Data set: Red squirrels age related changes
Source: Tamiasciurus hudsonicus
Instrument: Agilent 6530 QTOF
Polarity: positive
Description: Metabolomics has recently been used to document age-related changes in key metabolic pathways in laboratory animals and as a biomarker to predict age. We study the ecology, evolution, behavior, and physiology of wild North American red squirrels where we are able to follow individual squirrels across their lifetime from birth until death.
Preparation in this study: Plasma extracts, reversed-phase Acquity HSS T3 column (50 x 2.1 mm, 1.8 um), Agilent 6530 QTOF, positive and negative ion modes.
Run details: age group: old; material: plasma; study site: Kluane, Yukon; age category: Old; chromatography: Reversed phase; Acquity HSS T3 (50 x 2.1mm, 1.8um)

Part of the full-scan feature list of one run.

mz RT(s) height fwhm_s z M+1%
151.036 30 2.0e4 4 - -
110.009 31 4.7e4 3 1 15
147.113 31 4.2e4 3 1 7
146.165 31 3.3e4 3 - -
133.097 31 2.2e4 3 1 9
90.977 33 1.8e5 3 1 1
158.964 33 1.4e5 3 1 3
430.915 33 1.2e5 3 1 7
362.927 33 9.9e4 3 1 6
702.863 33 7.6e4 2 1 11
498.901 33 7.2e4 3 1 8
770.851 33 6.6e4 2 1 13
566.889 33 6.6e4 2 1 9
838.837 33 6.4e4 2 - -
634.876 33 5.5e4 2 1 11
906.825 33 4.2e4 2 - -
294.939 33 3.1e4 3 1 5
974.811 33 3.1e4 2 - -
226.952 34 4.9e5 3 1 3
242.925 34 4.8e4 3 1 4
420.885 34 3.0e4 3 - -
352.898 34 2.5e4 2 - -
692.834 34 1.9e4 2 - -
216.923 35 1.1e5 2 - -
218.920 35 3.8e4 3 - -
206.894 36 2.8e4 3 - -
118.067 38 3.2e5 3 1 6
151.123 38 2.6e5 2 1 7
140.048 38 1.2e5 3 1 6
76.058 38 6.4e4 2 1 4
61.024 39 2.9e5 3 1 2
257.126 39 2.4e5 3 - -
193.133 39 2.3e5 3 - -
121.051 39 2.7e4 3 - -
223.071 39 2.0e4 2 - -
140.063 42 4.3e4 4 - -
162.108 43 3.0e4 7 - -
118.086 53 7.3e5 6 1 6
72.081 53 5.7e5 6 1 4
204.123 56 2.1e5 4 1 10
130.049 56 9.8e4 5 1 7
130.084 57 1.1e5 6 1 7
159.027 59 4.0e4 20 1 8
204.063 59 2.6e4 7 - -
150.058 60 5.6e5 6 1 6
133.032 60 9.3e4 6 1 7
104.053 60 5.3e4 6 1 6
146.118 62 3.1e5 6 1 9
137.046 66 1.3e5 12 1 7
123.055 66 2.7e4 7 1 10
130.052 73 6.2e4 6 1 8
129.053 74 1.3e5 17 - -
153.041 77 4.1e4 7 - -
160.097 78 2.0e4 11 1 10
182.081 80 1.4e6 6 1 10
165.054 80 2.2e5 5 1 9
136.075 80 1.0e5 6 - -
204.063 80 3.4e4 6 1 12
113.034 83 1.9e4 5 - -
276.101 85 3.2e4 10 1 14
86.097 92 1.4e6 15 1 6
154.083 92 3.6e4 12 1 9
134.107 93 2.0e4 13 - -
132.102 97 3.1e6 13 1 7
291.070 97 3.5e4 21 1 14
218.139 99 1.1e5 7 1 12
131.076 103 1.5e5 6 - -
268.104 108 2.9e4 10 - -
153.065 110 5.4e4 13 - -
284.099 112 2.0e4 6 1 12
137.046 113 2.2e5 6 1 7
269.089 113 8.4e4 6 1 12
559.151 113 4.3e4 5 1 23
162.059 115 3.8e5 9 1 8
169.047 128 2.2e4 12 1 9
209.093 134 2.3e5 8 1 11
192.066 134 6.5e4 8 1 15
173.078 140 2.5e4 11 1 8
166.052 154 3.2e6 8 1 10
120.048 154 6.8e5 7 1 9
188.033 154 4.2e4 7 1 12
149.026 154 2.7e4 7 1 11
247.025 174 2.6e4 11 1 9
232.155 178 2.0e5 9 1 13
307.667 184 1.9e4 4 2 30
202.144 185 2.4e4 7 1 12
146.118 186 2.9e5 6 1 8
100.112 186 9.6e4 6 1 7
220.118 203 7.1e4 8 1 12
242.100 203 3.7e4 7 1 12
146.118 213 2.0e4 5 1 10
227.079 221 3.7e4 8 1 16
205.097 221 1.7e6 7 1 15
188.071 221 7.8e5 7 - -
189.069 221 6.0e5 6 1 11
207.219 221 8.0e4 4 - -
411.182 221 5.6e4 6 1 27
409.188 221 4.3e4 6 1 27
215.097 230 2.8e4 4 1 13
157.084 234 2.4e4 5 - -
220.120 237 2.6e5 5 1 12
247.144 252 3.3e4 5 1 16
147.058 269 2.9e4 6 1 14
246.170 272 5.0e4 5 1 14
114.092 275 2.3e5 5 1 10
136.073 275 1.5e5 5 1 7
227.176 275 4.6e4 4 1 13
249.158 275 3.2e4 4 1 14
246.170 280 3.5e4 5 1 15
202.048 296 9.4e4 6 1 11
180.066 296 8.6e4 6 1 12
105.034 296 2.6e4 6 1 10
125.986 317 3.0e4 163 - -
263.118 321 5.3e4 4 1 15
121.051 328 1.4e6 6 1 7
139.062 328 1.3e6 6 1 8
160.134 390 3.7e4 5 1 9
251.104 397 4.0e4 5 1 14
197.115 408 9.5e4 5 1 10
273.181 416 1.9e4 5 - -
196.095 441 5.0e4 5 1 10
174.113 441 4.6e4 5 1 10
242.176 448 3.4e4 5 1 16
147.058 469 2.1e4 5 1 12
227.090 475 4.8e4 5 1 11
517.766 483 2.3e4 4 2 60
247.108 487 2.0e4 5 1 18
251.103 499 2.7e4 5 1 18
712.264 520 4.4e4 4 2 87
539.193 520 2.0e4 6 2 66
329.139 520 6.5e5 5 1 21
715.275 520 4.2e5 4 1 40
283.134 520 3.4e5 5 1 19
311.129 520 2.9e5 5 1 21
369.132 520 2.0e5 5 1 20
285.149 520 1.8e5 5 1 19
267.139 520 1.0e5 5 1 19
364.177 520 9.5e4 6 1 21
343.155 520 4.9e4 5 1 24
239.143 520 4.1e4 5 1 21
265.123 520 2.3e4 5 1 22
331.155 545 7.0e4 5 1 21
303.160 545 4.9e4 5 1 19
366.192 545 2.2e4 4 1 23
285.149 545 2.1e4 5 1 21
371.147 545 3.3e4 4 1 23
185.115 615 3.5e4 6 1 10
197.079 617 2.3e4 5 1 10
190.087 637 2.7e4 6 1 13
211.094 658 6.4e4 5 1 12
171.102 658 2.7e4 5 1 11
223.095 669 2.6e4 8 - -
209.095 675 2.3e4 5 1 13
217.048 679 2.1e4 5 1 13
399.163 803 5.6e4 5 1 17
230.050 823 2.1e4 6 - -
133.065 824 2.6e4 6 1 12
363.218 842 8.2e4 5 1 23
385.200 842 3.2e4 6 1 22
211.131 844 5.2e4 19 1 12
213.147 888 2.2e4 7 - -
192.139 890 2.6e5 5 1 13
214.122 890 6.6e4 5 1 14
253.142 913 5.9e5 5 1 13
213.149 913 2.6e5 5 1 12
155.570 913 5.9e4 5 2 18
231.160 913 4.1e4 5 1 14
250.133 913 3.7e4 4 2 29
315.112 913 3.1e4 6 - -
248.186 913 2.5e4 5 1 17
135.057 913 2.4e4 6 - -
369.153 920 3.5e4 5 1 18
158.154 926 2.9e4 5 1 13
179.107 943 4.9e4 6 1 13
277.142 956 2.4e4 5 1 18
266.173 960 3.4e4 5 1 17
244.191 960 2.7e4 5 1 15
226.180 960 2.0e4 5 1 18
571.237 971 2.8e4 4 1 28
281.173 972 1.9e4 5 - -
228.196 979 2.9e4 6 1 16
282.205 979 2.8e4 6 1 18
409.163 998 2.8e4 5 1 27
323.183 1002 2.6e4 5 1 20
175.112 1009 5.3e4 5 1 13
367.174 1021 2.2e4 5 1 19
267.158 1026 9.5e4 5 1 15
309.204 1027 3.0e4 5 1 19
325.200 1035 4.1e4 5 1 19
300.200 1048 3.2e4 5 1 20
195.102 1052 2.7e5 5 1 11
167.070 1052 3.4e4 5 1 10
386.291 1057 2.0e4 5 1 26
311.220 1058 9.3e4 4 1 16
271.227 1058 5.0e4 5 1 18
253.217 1058 3.1e4 5 1 20
141.959 1068 4.2e4 706 - -
550.315 1076 5.4e4 5 1 28
550.315 1085 5.3e4 5 1 28
239.163 1089 3.5e4 5 1 15
552.331 1090 2.5e4 5 1 31
337.106 1099 5.0e4 5 1 19
239.162 1100 2.2e4 5 1 16
498.290 1113 4.4e4 9 1 30
538.279 1113 3.4e4 7 1 32
480.279 1113 2.3e4 8 1 33
415.213 1116 9.0e4 5 1 25
432.240 1116 4.0e4 5 1 29
437.196 1116 1.3e5 5 1 25
302.216 1116 2.8e4 5 1 21
237.148 1127 2.5e4 5 1 16
198.186 1135 2.8e4 5 1 15
249.183 1142 2.0e5 5 1 15
191.180 1142 9.7e4 5 1 15
209.190 1142 7.7e4 5 1 14
223.206 1142 6.2e4 5 1 17
135.117 1142 4.7e4 5 1 12
153.128 1142 3.8e4 5 1 13
209.191 1157 7.6e4 5 1 15
135.117 1157 4.4e4 5 1 13
153.128 1157 3.6e4 5 1 13
249.184 1158 2.1e5 5 1 15
191.180 1158 9.6e4 5 1 15
223.206 1158 5.9e4 5 1 19
418.317 1166 3.7e4 5 1 26
331.189 1171 2.1e4 5 1 21
333.205 1180 1.9e4 9 1 21
534.320 1181 2.5e4 5 1 34
445.333 1182 8.0e4 5 1 31
503.336 1182 5.2e4 5 1 33
335.220 1183 3.9e4 5 1 21
291.196 1186 2.1e4 5 1 21
331.189 1187 4.1e4 5 1 21
235.170 1191 2.0e4 5 1 17
534.320 1192 2.9e4 7 1 28
261.147 1192 2.5e4 5 1 16
536.335 1200 3.0e4 5 1 31
552.330 1202 1.9e4 6 1 33
481.353 1202 6.0e5 5 1 30
503.335 1202 2.2e5 5 1 30
983.678 1202 1.3e5 4 1 61
565.305 1202 3.0e4 5 1 34
961.695 1202 2.0e4 4 1 66
333.205 1208 7.3e4 5 1 20
311.222 1208 2.9e4 5 1 21
293.212 1208 2.7e4 5 1 21
129.055 1212 6.7e4 5 1 7
539.356 1212 2.0e4 4 1 33
281.174 1213 4.8e5 5 1 15
259.191 1213 7.2e4 5 1 15
147.066 1213 5.6e4 5 1 8
241.181 1214 2.1e4 7 1 19
263.163 1215 5.9e4 5 1 15
335.220 1215 5.1e4 5 1 19
225.149 1219 4.9e4 5 1 15
303.208 1222 4.1e4 5 1 20
337.236 1224 1.3e5 4 1 18
279.232 1224 2.0e4 4 1 22
303.193 1232 2.0e4 4 1 18
179.143 1233 3.1e4 5 1 13
421.221 1233 2.5e4 5 1 25
365.137 1237 2.5e4 7 1 23
333.206 1246 3.0e4 8 1 20
301.142 1249 1.3e5 4 1 18
279.163 1249 3.0e4 4 1 19
289.156 1252 5.3e4 5 1 13
267.173 1252 3.5e4 4 1 13
335.127 1253 5.0e4 4 1 21
279.162 1258 2.9e4 3 1 19
301.142 1258 1.3e5 4 1 18
391.246 1268 2.6e4 7 1 25
393.262 1269 2.3e4 5 1 23
424.342 1269 5.4e4 4 1 26
275.164 1274 2.5e4 4 1 17
293.210 1274 3.0e4 6 1 18
356.281 1276 3.5e4 4 1 25
265.178 1277 7.0e4 4 1 15
339.251 1278 3.2e4 4 1 20
347.220 1281 4.8e4 5 1 20
400.343 1285 3.1e4 4 1 24
125.987 1288 1.0e5 486 - -
269.209 1288 4.4e4 4 1 14
421.234 1291 3.2e4 3 1 20
207.174 1294 3.8e4 4 1 15
335.220 1294 2.5e4 3 1 23
349.236 1295 1.2e5 7 1 20
313.235 1295 3.6e4 3 1 17
347.220 1295 1.8e5 5 1 19
426.358 1295 7.1e4 4 1 26
325.238 1295 5.1e4 6 1 21
319.225 1296 1.1e5 4 1 21
279.232 1296 9.8e4 4 1 20
317.209 1297 1.2e5 5 1 18
295.226 1297 6.2e4 7 1 17
468.309 1299 8.1e4 4 1 24
357.262 1299 2.8e4 4 1 21
490.292 1299 2.5e4 4 1 30
84.960 1301 3.7e4 398 - -
295.227 1302 5.7e4 4 1 18
335.220 1303 1.1e5 4 1 19
277.216 1303 2.0e4 4 1 23
518.326 1303 2.6e5 4 1 29
540.307 1303 1.3e5 3 1 28
278.640 1303 3.2e4 4 2 30
494.326 1304 4.9e4 4 1 29
516.307 1304 2.2e4 4 1 33
232.170 1304 2.2e4 3 1 22
476.279 1305 2.2e4 4 1 27
239.165 1305 1.9e4 3 1 18
309.205 1308 2.4e5 3 1 17
319.225 1308 7.0e4 6 1 20
199.169 1308 2.7e4 4 1 13
143.960 1308 2.2e4 44 - -
321.241 1310 1.4e5 4 1 20
343.225 1310 4.0e4 3 1 25
361.236 1310 6.7e4 3 1 24
380.257 1310 5.1e4 4 1 22
280.159 1310 2.7e4 3 - -
339.160 1310 2.4e4 4 1 22
347.220 1311 9.5e4 3 1 20
385.204 1311 4.9e4 3 1 19
363.222 1312 3.9e4 4 1 21
518.326 1312 1.8e6 4 1 30
540.308 1312 6.5e5 4 1 29
278.640 1312 1.2e5 3 2 30
537.300 1312 6.4e4 3 2 57
266.640 1314 2.0e4 2 - -
780.429 1315 2.2e5 3 - -
782.428 1316 2.9e4 3 - -
373.237 1317 9.8e4 3 1 21
329.211 1318 2.4e4 3 1 21
431.316 1318 2.3e4 3 1 27
297.243 1318 2.0e4 4 1 19
125.986 1319 8.6e4 11 - -
319.226 1319 6.7e4 4 1 21
520.341 1321 1.5e6 4 1 30
542.323 1321 4.3e5 3 1 27
279.648 1321 1.1e5 4 2 29
539.313 1321 3.7e4 3 2 57
288.634 1321 2.4e4 4 - -
544.341 1322 4.0e5 3 1 29
482.325 1322 2.0e5 3 1 24
566.322 1323 9.4e4 4 1 30
478.294 1323 7.3e4 3 1 27
504.307 1323 5.8e4 4 1 28
568.338 1323 3.2e4 3 1 29
291.647 1323 3.2e4 3 2 34
502.294 1324 4.0e4 3 1 33
385.291 1324 2.6e4 5 1 25
184.986 1325 2.4e4 11 1 7
84.960 1325 3.3e4 11 - -
416.374 1325 3.1e4 3 - -
429.320 1326 1.0e5 4 1 25
321.241 1326 8.2e4 3 1 19
337.237 1326 3.7e4 3 1 23
246.186 1326 3.5e4 3 1 20
143.959 1326 3.0e4 11 - -
468.390 1326 2.6e4 4 1 30
281.248 1326 2.0e4 2 1 19
473.346 1327 1.2e5 4 1 25
279.648 1327 1.1e5 3 2 30
517.372 1327 6.6e4 4 - -
288.634 1327 2.5e4 6 2 33
542.323 1328 6.3e5 5 1 29
539.313 1328 7.9e4 4 2 59
798.978 1328 3.3e4 4 2 93
548.300 1328 2.6e4 4 2 65
520.341 1328 3.7e6 4 1 31
544.340 1330 8.7e5 4 1 31
566.322 1330 1.2e5 5 1 30
568.338 1330 5.8e4 4 1 32
997.625 1330 5.4e4 3 1 55
551.313 1330 2.5e4 5 2 59
478.294 1330 1.9e5 4 1 25
561.396 1330 2.2e4 5 1 34
502.295 1331 6.5e4 4 1 23
500.275 1331 3.1e4 4 1 28
991.671 1331 8.9e4 3 1 53
527.310 1331 2.2e4 4 2 58
496.341 1332 1.1e6 3 1 27
518.323 1332 2.4e5 3 1 26
267.647 1332 4.7e4 4 2 26
463.303 1333 2.0e4 4 1 31
333.241 1333 1.9e4 6 1 20
508.339 1333 3.0e4 5 1 30
373.235 1333 2.5e4 4 1 22
393.232 1333 2.5e4 3 1 26
415.213 1334 1.1e5 3 1 20
281.212 1334 3.4e4 3 - -
507.330 1334 3.0e4 4 - -
551.355 1335 3.1e4 4 1 32
331.225 1335 1.2e5 3 1 21
546.358 1335 8.7e4 4 1 32
309.242 1335 4.7e4 4 1 21
387.252 1336 1.1e5 3 1 21
125.986 1336 7.0e4 6 - -
365.270 1336 3.2e4 3 1 25
595.382 1336 2.9e4 4 - -
84.960 1336 2.7e4 6 - -
184.985 1336 2.6e4 7 1 7
